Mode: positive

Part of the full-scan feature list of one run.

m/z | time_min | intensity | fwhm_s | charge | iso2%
680.467 | 17.15 | 8.4e1 | 5 | - | -
628.575 | 17.15 | 7.2e1 | 5 | - | -
265.966 | 17.16 | 8.1e1 | 5 | - | -
482.467 | 17.16 | 6.3e1 | 8 | - | -
470.475 | 17.16 | 3.6e1 | 3 | - | -
498.902 | 17.17 | 8.9e1 | 5 | - | -
549.504 | 17.17 | 6.7e1 | 3 | - | -
502.426 | 17.17 | 3.6e1 | 6 | - | -
1083.778 | 17.17 | 3.8e1 | 5 | - | -
481.476 | 17.17 | 2.8e1 | 4 | - | -
583.588 | 17.18 | 8.7e1 | 4 | - | -
770.856 | 17.18 | 5.9e1 | 5 | - | -
509.491 | 17.18 | 4.4e1 | 4 | - | -
472.465 | 17.18 | 2.9e1 | 5 | - | -
745.615 | 17.18 | 2.8e1 | 6 | - | -
507.449 | 17.19 | 5.6e1 | 3 | - | -
496.536 | 17.19 | 3.3e1 | 5 | - | -
553.555 | 17.20 | 8.7e1 | 3 | - | -
572.507 | 17.20 | 7.5e1 | 4 | - | -
468.450 | 17.20 | 5.0e1 | 4 | - | -
740.688 | 17.20 | 2.9e1 | 5 | - | -
391.293 | 17.21 | 2.0e1 | 5 | - | -
527.517 | 17.22 | 5.9e1 | 5 | - | -
102.087 | 17.22 | 2.9e1 | 5 | - | -
589.529 | 17.22 | 7.5e1 | 3 | - | -
718.690 | 17.22 | 3.8e1 | 4 | - | -
754.692 | 17.22 | 2.6e1 | 5 | - | -
553.561 | 17.24 | 9.0e1 | 3 | - | -
639.626 | 17.24 | 4.4e1 | 4 | - | -
555.554 | 17.26 | 7.8e1 | 5 | - | -
523.503 | 17.27 | 6.4e1 | 7 | - | -
186.149 | 17.27 | 2.7e1 | 5 | - | -
611.620 | 17.28 | 8.1e1 | 4 | - | -
766.544 | 17.28 | 2.2e1 | 3 | - | -
765.560 | 17.28 | 5.0e1 | 8 | - | -
506.469 | 17.29 | 7.7e1 | 7 | - | -
504.462 | 17.29 | 5.2e1 | 4 | - | -
468.456 | 17.29 | 4.4e1 | 7 | - | -
572.518 | 17.30 | 8.2e1 | 5 | - | -
498.500 | 17.30 | 7.5e1 | 4 | - | -
566.881 | 17.31 | 9.1e1 | 5 | - | -
487.365 | 17.31 | 9.0e1 | 5 | - | -
657.594 | 17.31 | 7.0e1 | 4 | - | -
545.443 | 17.31 | 3.5e1 | 6 | - | -
681.653 | 17.31 | 2.3e1 | 3 | - | -
634.894 | 17.33 | 7.7e1 | 5 | - | -
563.548 | 17.33 | 6.7e1 | 5 | - | -
691.476 | 17.33 | 3.5e1 | 5 | - | -
695.724 | 17.33 | 2.8e1 | 3 | - | -
406.328 | 17.33 | 5.1e1 | 6 | - | -
505.440 | 17.33 | 3.2e1 | 4 | - | -
586.540 | 17.35 | 8.2e1 | 7 | - | -
603.559 | 17.35 | 7.7e1 | 4 | - | -
129.990 | 17.35 | 5.4e1 | 26 | - | -
535.489 | 17.36 | 6.9e1 | 5 | - | -
948.384 | 17.36 | 5.1e1 | 7 | 1 | -
727.660 | 17.36 | 2.4e1 | 5 | - | -
694.450 | 17.37 | 2.7e1 | 6 | - | -
714.690 | 17.38 | 5.9e1 | 4 | - | -
521.491 | 17.38 | 5.5e1 | 6 | - | -
450.376 | 17.38 | 2.1e1 | 5 | - | -
443.343 | 17.39 | 8.7e1 | 6 | - | -
690.689 | 17.39 | 6.9e1 | 6 | - | -
584.639 | 17.39 | 3.6e1 | 4 | - | -
723.725 | 17.39 | 2.4e1 | 3 | - | -
634.877 | 17.39 | 8.9e1 | 3 | - | -
673.618 | 17.39 | 4.6e1 | 5 | - | -
587.551 | 17.40 | 6.1e1 | 5 | - | -
598.602 | 17.40 | 5.6e1 | 3 | - | -
763.513 | 17.42 | 5.2e1 | 5 | - | -
401.944 | 17.42 | 4.4e1 | 7 | - | -
551.532 | 17.43 | 8.4e1 | 6 | - | -
649.625 | 17.43 | 6.9e1 | 4 | - | -
599.616 | 17.43 | 4.0e1 | 8 | - | -
760.743 | 17.43 | 3.3e1 | 5 | - | -
493.441 | 17.43 | 2.8e1 | 4 | - | -
399.313 | 17.44 | 6.9e1 | 8 | - | -
490.432 | 17.44 | 3.7e1 | 6 | - | -
508.478 | 17.44 | 8.9e1 | 3 | - | -
611.637 | 17.44 | 7.7e1 | 4 | - | -
1051.805 | 17.44 | 3.4e1 | 6 | - | -
544.493 | 17.45 | 6.6e1 | 5 | - | -
668.615 | 17.45 | 4.8e1 | 4 | - | -
601.551 | 17.45 | 4.5e1 | 4 | - | -
640.653 | 17.45 | 4.2e1 | 4 | - | -
473.353 | 17.45 | 2.4e1 | 5 | - | -
706.700 | 17.46 | 5.9e1 | 3 | - | -
102.089 | 17.47 | 3.2e1 | 7 | - | -
523.493 | 17.49 | 5.9e1 | 4 | - | -
612.540 | 17.49 | 4.1e1 | 5 | - | -
770.856 | 17.50 | 8.8e1 | 6 | - | -
666.669 | 17.50 | 7.5e1 | 4 | - | -
558.496 | 17.50 | 6.4e1 | 5 | - | -
659.665 | 17.50 | 3.9e1 | 5 | - | -
515.412 | 17.50 | 3.9e1 | 3 | - | -
494.468 | 17.50 | 7.8e1 | 4 | - | -
711.634 | 17.50 | 3.6e1 | 5 | - | -
601.443 | 17.50 | 2.4e1 | 5 | - | -
600.546 | 17.51 | 8.8e1 | 5 | - | -
577.555 | 17.51 | 8.5e1 | 7 | - | -
